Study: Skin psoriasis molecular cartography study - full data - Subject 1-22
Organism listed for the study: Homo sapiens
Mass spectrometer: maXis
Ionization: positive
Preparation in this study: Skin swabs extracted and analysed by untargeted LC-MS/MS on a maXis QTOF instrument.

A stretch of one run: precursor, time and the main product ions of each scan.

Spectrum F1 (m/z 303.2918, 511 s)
ms2 <- data.frame(x = c(98.0958, 118.9689, 155.1061, 158.9550, 162.9068, 181.0804, 185.8790, 225.1462, 233.8921, 253.9039, 261.8979, 281.8941, 285.2782, 286.3172),
  int = c(4, 37, 38, 15, 32, 22, 22, 24, 30, 22, 41, 29, 100, 24))

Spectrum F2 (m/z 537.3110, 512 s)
ms2 <- data.frame(x = c(140.0693, 143.1067, 209.1219, 221.9152, 227.0173, 252.1645, 345.2456, 367.2728, 419.2643, 475.7104, 521.3921, 523.4277, 535.4395, 537.3058),
  int = c(16, 20, 19, 18, 22, 19, 26, 21, 16, 25, 17, 17, 22, 100))

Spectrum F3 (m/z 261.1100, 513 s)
ms2 <- data.frame(x = c(153.0159, 160.0972, 171.9737, 209.1707, 229.7571, 238.9046, 261.1107),
  int = c(41, 61, 53, 5, 24, 38, 100))

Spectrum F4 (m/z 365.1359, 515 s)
ms2 <- data.frame(x = c(80.9495, 162.8154, 180.9172, 184.8871, 185.8843, 243.1019, 245.9402, 252.8790, 267.0707, 298.8608, 317.8670, 322.2166, 351.3301, 365.1357),
  int = c(42, 27, 23, 31, 25, 32, 32, 26, 38, 20, 24, 40, 17, 100))

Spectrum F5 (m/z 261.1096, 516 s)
ms2 <- data.frame(x = c(119.9555, 156.1031, 176.0940, 219.0168, 261.1113),
  int = c(39, 52, 26, 49, 100))

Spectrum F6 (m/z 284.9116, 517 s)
ms2 <- data.frame(x = c(80.9478, 82.9454, 83.0830, 173.1047, 208.8664, 213.8839, 220.8713, 233.8967, 235.8971, 244.8847, 247.8897, 261.8917, 279.9077, 283.2176),
  int = c(69, 44, 48, 43, 45, 64, 64, 69, 46, 66, 52, 100, 91, 77))

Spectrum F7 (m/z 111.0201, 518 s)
ms2 <- data.frame(x = c(89.0016, 96.0101, 97.0050, 97.9522, 98.0092, 99.0156, 99.9396, 100.0135, 100.9557, 106.0139, 109.0194, 109.0477),
  int = c(42, 23, 51, 24, 39, 73, 4, 52, 48, 79, 100, 26))

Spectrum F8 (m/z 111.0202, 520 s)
ms2 <- data.frame(x = c(87.0043, 88.0067, 92.9493, 96.0062, 97.0061, 99.0116, 101.0137, 107.0104, 108.8444, 109.0210),
  int = c(100, 62, 32, 50, 27, 54, 52, 52, 26, 45))

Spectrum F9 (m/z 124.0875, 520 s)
ms2 <- data.frame(x = c(105.9539, 124.0875),
  int = c(11, 100))

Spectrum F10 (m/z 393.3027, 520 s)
ms2 <- data.frame(x = c(105.0697, 114.1338, 149.0223, 167.0360, 168.0388, 169.0355, 184.8920, 222.8702, 224.9287, 257.0404, 269.8006, 305.2289, 346.7957, 349.8232),
  int = c(23, 23, 100, 34, 26, 20, 17, 18, 26, 18, 19, 22, 35, 23))

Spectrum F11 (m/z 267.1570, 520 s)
ms2 <- data.frame(x = c(104.8782, 118.1422, 179.1783, 189.9807, 240.9991),
  int = c(77, 81, 81, 100, 91))

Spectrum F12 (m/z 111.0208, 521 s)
ms2 <- data.frame(x = c(99.0137, 100.0132, 106.0154, 109.0156),
  int = c(46, 51, 58, 100))
